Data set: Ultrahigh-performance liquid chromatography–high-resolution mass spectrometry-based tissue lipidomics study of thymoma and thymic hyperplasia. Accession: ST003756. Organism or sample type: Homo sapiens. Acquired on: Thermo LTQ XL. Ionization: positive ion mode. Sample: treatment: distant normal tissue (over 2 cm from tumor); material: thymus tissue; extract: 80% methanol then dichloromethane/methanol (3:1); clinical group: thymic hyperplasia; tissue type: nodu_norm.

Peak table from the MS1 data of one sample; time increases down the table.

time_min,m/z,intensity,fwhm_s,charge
9.48,786.389,6.9e3,11,3
9.48,798.088,5.1e3,10,2
9.48,786.865,4.9e3,22,1
9.48,786.288,4.6e3,14,2
9.48,786.338,4.4e3,18,-
9.48,786.924,3.8e3,15,2
9.48,786.300,3.3e3,16,-
9.48,916.618,3.0e3,17,-
9.50,787.642,2.6e4,18,1
9.50,874.570,7.1e3,14,-
9.50,970.553,6.2e3,16,-
9.50,196.903,5.4e3,21,-
9.50,786.328,5.3e3,15,2
9.50,787.753,5.1e3,10,-
9.50,786.372,4.7e3,11,2
9.50,1036.544,4.5e3,17,1
9.50,821.581,3.7e3,10,2
9.50,786.932,3.4e3,15,2
9.50,790.624,3.0e3,5,-
9.51,787.633,3.5e4,16,-
9.51,902.566,2.5e4,14,1
9.51,692.520,1.7e4,14,1
9.51,814.619,1.6e4,17,-
9.51,196.652,1.4e4,20,2
9.51,787.546,1.2e4,9,1
9.51,942.558,7.1e3,17,1
9.51,196.778,5.0e3,13,-
9.51,786.346,4.7e3,14,1
9.51,990.541,4.2e3,12,-
9.51,786.254,4.0e3,13,-
9.51,789.171,3.9e3,16,-
9.51,786.230,3.8e3,9,-
9.51,965.635,3.8e3,15,-
9.51,786.169,3.4e3,9,-
9.51,785.602,3.1e3,10,-
9.53,786.363,4.9e3,13,1
9.53,137.045,4.0e3,14,-
9.53,786.261,3.4e3,14,-
9.55,840.571,2.4e4,24,1
9.55,786.732,1.2e4,10,1
9.55,787.731,6.6e3,10,-
9.55,786.320,3.9e3,23,2
9.55,786.944,3.3e3,10,1
9.56,786.514,1.9e4,14,-
9.56,786.689,1.3e4,13,1
9.56,196.866,9.8e3,13,-
9.56,786.454,8.3e3,14,-
9.56,786.739,7.7e3,13,1
9.56,786.755,6.4e3,18,1
9.56,593.567,6.2e3,17,-
9.56,875.574,5.3e3,15,-
9.56,786.355,4.5e3,21,1
9.56,786.270,3.5e3,8,-
9.56,946.592,3.3e3,12,-
9.56,965.813,3.3e3,26,-
9.58,786.380,5.9e3,19,2
9.58,786.845,4.2e3,23,-
9.58,971.557,3.4e3,21,-
9.58,786.243,3.0e3,9,-
9.60,786.632,6.6e4,18,-
9.60,790.608,1.3e4,18,-
9.60,788.640,8.6e3,11,-
9.60,609.602,6.2e3,17,-
9.60,740.518,4.5e3,9,-
9.60,824.552,3.7e3,15,-
9.60,618.111,3.1e3,18,-
9.60,750.587,3.0e3,10,-
9.60,787.381,3.0e3,6,-
9.61,592.564,1.3e4,18,-
9.61,769.534,8.4e3,16,-
9.61,273.493,7.3e3,19,-
9.61,718.517,5.6e3,12,-
9.61,786.408,5.6e3,18,-
9.61,718.566,5.3e3,7,-
9.61,721.546,4.6e3,16,-
9.61,564.542,4.6e3,11,1
9.61,786.855,3.5e3,10,-
9.63,786.535,2.2e4,8,1
9.63,786.833,5.3e3,14,-
9.63,564.545,5.2e3,12,1
9.63,618.580,4.4e3,19,-
9.63,198.736,4.1e3,25,-
9.63,628.504,3.3e3,9,-
9.63,787.821,3.2e3,19,-
9.65,748.584,5.2e4,16,1
9.65,768.519,1.2e4,19,1
9.65,786.718,9.9e3,12,-
9.65,768.624,7.5e3,8,-
9.65,768.489,7.0e3,12,1
9.65,550.626,5.8e3,22,-
9.65,772.564,4.9e3,13,-
9.65,768.647,3.5e3,13,-
9.65,769.484,3.0e3,8,-
9.66,198.742,7.1e3,18,-
9.66,842.578,4.5e3,20,-
9.66,973.497,4.3e3,14,-
9.66,429.253,4.2e3,24,-
9.66,618.123,3.4e3,26,-
9.66,906.501,3.1e3,19,-
9.68,728.601,1.3e4,13,1
